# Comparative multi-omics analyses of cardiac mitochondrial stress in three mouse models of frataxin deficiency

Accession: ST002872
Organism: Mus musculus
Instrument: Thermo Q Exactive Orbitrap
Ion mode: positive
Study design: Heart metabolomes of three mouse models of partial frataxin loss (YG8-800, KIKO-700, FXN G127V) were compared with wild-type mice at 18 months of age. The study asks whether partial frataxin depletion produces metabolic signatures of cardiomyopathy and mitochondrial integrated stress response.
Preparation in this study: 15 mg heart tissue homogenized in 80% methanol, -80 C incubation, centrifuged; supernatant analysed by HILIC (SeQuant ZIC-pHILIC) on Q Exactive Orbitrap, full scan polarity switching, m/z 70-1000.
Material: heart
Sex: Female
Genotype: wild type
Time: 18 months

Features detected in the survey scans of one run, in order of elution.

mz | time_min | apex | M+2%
306.058 | 11.98 | 3.8e5 | -
252.073 | 11.98 | 2.7e5 | -
382.981 | 11.98 | 1.1e5 | -
232.037 | 11.98 | 9.5e4 | -
421.077 | 11.98 | 9.5e4 | -
173.012 | 11.98 | 6.7e4 | -
298.036 | 11.98 | 6.3e4 | -
308.279 | 11.98 | 5.3e4 | -
146.060 | 11.98 | 5.1e4 | -
120.081 | 11.98 | 4.8e4 | -
333.086 | 11.98 | 4.4e4 | -
164.055 | 11.98 | 4.3e4 | -
225.196 | 11.98 | 3.7e4 | -
320.074 | 12.00 | 1.2e5 | -
302.063 | 12.00 | 1.2e5 | -
293.021 | 12.00 | 1.1e5 | -
561.013 | 12.00 | 9.4e4 | -
319.125 | 12.00 | 6.2e4 | -
680.050 | 12.00 | 6.0e4 | -
530.018 | 12.00 | 5.3e4 | -
142.032 | 12.00 | 5.1e4 | -
524.000 | 12.00 | 4.6e4 | -
183.113 | 12.00 | 4.1e4 | -
480.104 | 12.00 | 4.0e4 | -
155.045 | 12.00 | 3.7e4 | -
219.134 | 12.02 | 3.2e5 | -
260.053 | 12.02 | 2.8e5 | -
508.036 | 12.02 | 2.0e5 | -
335.135 | 12.02 | 1.1e5 | -
554.995 | 12.02 | 9.3e4 | -
284.053 | 12.02 | 9.1e4 | -
467.127 | 12.02 | 6.5e4 | -
277.139 | 12.02 | 6.4e4 | -
156.066 | 12.02 | 6.1e4 | -
201.123 | 12.02 | 6.1e4 | -
274.068 | 12.02 | 5.6e4 | -
170.081 | 12.02 | 5.5e4 | -
312.015 | 12.02 | 4.9e4 | -
356.087 | 12.02 | 4.8e4 | -
113.035 | 12.02 | 4.7e4 | -
336.139 | 12.02 | 4.7e4 | -
238.165 | 12.02 | 4.2e4 | -
178.072 | 12.02 | 4.2e4 | -
257.000 | 12.04 | 1.4e5 | -
181.037 | 12.04 | 9.2e4 | -
276.084 | 12.04 | 6.9e4 | -
150.077 | 12.04 | 6.2e4 | -
154.061 | 12.04 | 5.9e4 | -
186.087 | 12.04 | 5.8e4 | -
251.994 | 12.04 | 5.2e4 | -
114.063 | 12.04 | 3.7e4 | -
252.188 | 12.04 | 3.5e4 | -
367.016 | 12.06 | 5.0e5 | -
148.080 | 12.06 | 2.1e5 | -
164.008 | 12.06 | 2.0e5 | -
517.049 | 12.06 | 1.8e5 | -
455.059 | 12.06 | 1.7e5 | -
218.079 | 12.06 | 1.5e5 | -
220.082 | 12.06 | 1.1e5 | -
155.010 | 12.06 | 9.9e4 | -
477.041 | 12.06 | 7.0e4 | -
327.023 | 12.06 | 6.6e4 | -
304.162 | 12.06 | 5.4e4 | -
250.999 | 12.06 | 5.4e4 | -
658.068 | 12.06 | 5.4e4 | -
627.073 | 12.06 | 5.2e4 | -
696.014 | 12.06 | 5.2e4 | -
176.067 | 12.06 | 4.8e4 | -
318.129 | 12.06 | 4.6e4 | -
210.097 | 12.06 | 4.4e4 | -
238.092 | 12.06 | 3.9e4 | -
151.050 | 12.06 | 3.8e4 | -
336.022 | 12.08 | 3.6e5 | -
486.054 | 12.08 | 3.2e5 | -
255.064 | 12.08 | 2.5e5 | -
247.093 | 12.08 | 1.7e5 | -
470.047 | 12.08 | 1.5e5 | -
539.032 | 12.08 | 1.2e5 | -
116.011 | 12.08 | 1.1e5 | -
327.045 | 12.08 | 9.4e4 | -
424.065 | 12.08 | 7.0e4 | -
372.046 | 12.08 | 6.4e4 | -
425.022 | 12.08 | 6.1e4 | -
210.977 | 12.08 | 5.3e4 | -
218.154 | 12.08 | 4.0e4 | -
296.098 | 12.11 | 2.5e5 | -
235.092 | 12.11 | 1.2e5 | -
253.008 | 12.11 | 1.1e5 | -
205.035 | 12.11 | 1.1e5 | -
701.098 | 12.11 | 1.1e5 | -
262.139 | 12.11 | 8.0e4 | -
187.071 | 12.11 | 6.7e4 | -
264.108 | 12.11 | 5.5e4 | -
248.053 | 12.11 | 4.9e4 | -
115.075 | 12.11 | 4.7e4 | -
591.147 | 12.13 | 7.6e4 | -
231.026 | 12.13 | 7.3e4 | -
582.061 | 12.13 | 7.2e4 | -
472.110 | 12.13 | 6.5e4 | -
191.010 | 12.13 | 5.1e4 | -
732.093 | 12.13 | 4.5e4 | -
834.240 | 12.13 | 4.2e4 | -
191.066 | 12.15 | 2.8e5 | -
176.055 | 12.15 | 1.6e5 | -
274.103 | 12.15 | 1.4e5 | -
244.082 | 12.15 | 1.1e5 | -
184.027 | 12.15 | 9.3e4 | -
622.142 | 12.15 | 6.8e4 | -
267.024 | 12.15 | 5.8e4 | -
174.076 | 12.15 | 5.0e4 | -
196.118 | 12.15 | 4.9e4 | -
114.070 | 12.15 | 4.2e4 | -
172.206 | 12.15 | 3.7e4 | -
185.021 | 12.15 | 3.5e4 | -
467.154 | 12.17 | 1.3e5 | -
466.062 | 12.17 | 1.0e5 | -
288.075 | 12.17 | 6.2e4 | -
386.061 | 12.17 | 5.9e4 | -
339.070 | 12.17 | 5.5e4 | -
223.075 | 12.17 | 5.3e4 | -
384.057 | 12.19 | 4.5e5 | -
406.039 | 12.19 | 2.8e5 | -
497.057 | 12.19 | 2.3e5 | -
375.044 | 12.19 | 5.6e4 | -
519.039 | 12.19 | 4.2e4 | -
315.058 | 12.19 | 4.1e4 | -
198.168 | 12.19 | 3.6e4 | -
293.098 | 12.21 | 1.3e5 | -
564.098 | 12.21 | 7.0e4 | -
172.133 | 12.21 | 5.2e4 | -
122.071 | 12.21 | 4.5e4 | -
334.090 | 12.23 | 1.3e5 | -
261.119 | 12.23 | 7.7e4 | -
133.074 | 12.23 | 5.8e4 | -
347.025 | 12.23 | 5.4e4 | -
315.080 | 12.23 | 5.0e4 | -
661.163 | 12.23 | 4.9e4 | -
622.033 | 12.23 | 4.4e4 | -
132.082 | 12.23 | 3.8e4 | -
326.254 | 12.23 | 3.8e4 | -
212.053 | 12.25 | 1.3e5 | -
600.051 | 12.25 | 1.3e5 | -
445.061 | 12.25 | 1.2e5 | -
342.070 | 12.27 | 1.7e5 | -
195.016 | 12.27 | 1.7e5 | -
536.079 | 12.27 | 1.6e5 | -
260.197 | 12.27 | 1.2e5 | -
634.115 | 12.27 | 1.0e5 | -
194.033 | 12.27 | 9.5e4 | -
752.072 | 12.27 | 6.8e4 | -
519.127 | 12.27 | 6.8e4 | -
307.043 | 12.27 | 5.1e4 | -
145.134 | 12.27 | 4.8e4 | -
345.249 | 12.27 | 4.5e4 | -
305.047 | 12.29 | 5.0e5 | -
234.025 | 12.29 | 3.2e5 | -
213.040 | 12.29 | 2.4e5 | -
569.056 | 12.29 | 1.6e5 | -
468.125 | 12.29 | 1.6e5 | -
216.014 | 12.29 | 1.3e5 | -
559.106 | 12.29 | 1.1e5 | -
850.108 | 12.29 | 1.0e5 | -
661.055 | 12.29 | 9.0e4 | -
337.172 | 12.29 | 8.2e4 | -
684.119 | 12.29 | 8.1e4 | -
322.074 | 12.29 | 5.8e4 | -
241.154 | 12.29 | 5.2e4 | -
114.070 | 12.29 | 5.1e4 | -
290.020 | 12.29 | 5.0e4 | -
285.121 | 12.29 | 4.5e4 | -
170.118 | 12.29 | 3.7e4 | -
423.131 | 12.31 | 2.0e5 | -
128.071 | 12.31 | 1.9e5 | -
333.117 | 12.31 | 9.1e4 | -
165.113 | 12.31 | 5.8e4 | -
325.102 | 12.31 | 5.7e4 | -
199.039 | 12.31 | 5.6e4 | -
292.204 | 12.31 | 4.4e4 | -
173.129 | 12.31 | 4.2e4 | -
332.149 | 12.31 | 4.2e4 | -
159.113 | 12.33 | 2.3e5 | -
194.048 | 12.33 | 9.0e4 | -
262.051 | 12.33 | 7.8e4 | -
456.078 | 12.33 | 7.5e4 | -
210.076 | 12.33 | 6.2e4 | -
303.118 | 12.33 | 6.1e4 | -
238.165 | 12.33 | 4.7e4 | -
182.092 | 12.33 | 4.2e4 | -
147.092 | 12.33 | 3.8e4 | -
615.155 | 12.35 | 2.8e5 | -
855.066 | 12.35 | 2.8e5 | -
389.132 | 12.35 | 2.5e5 | -
491.032 | 12.35 | 7.6e4 | -
672.072 | 12.35 | 7.3e4 | -
164.082 | 12.35 | 5.8e4 | -
819.124 | 12.35 | 5.0e4 | -
639.124 | 12.35 | 4.9e4 | -
170.092 | 12.35 | 4.7e4 | -
167.093 | 12.35 | 4.6e4 | -
264.253 | 12.35 | 4.5e4 | -
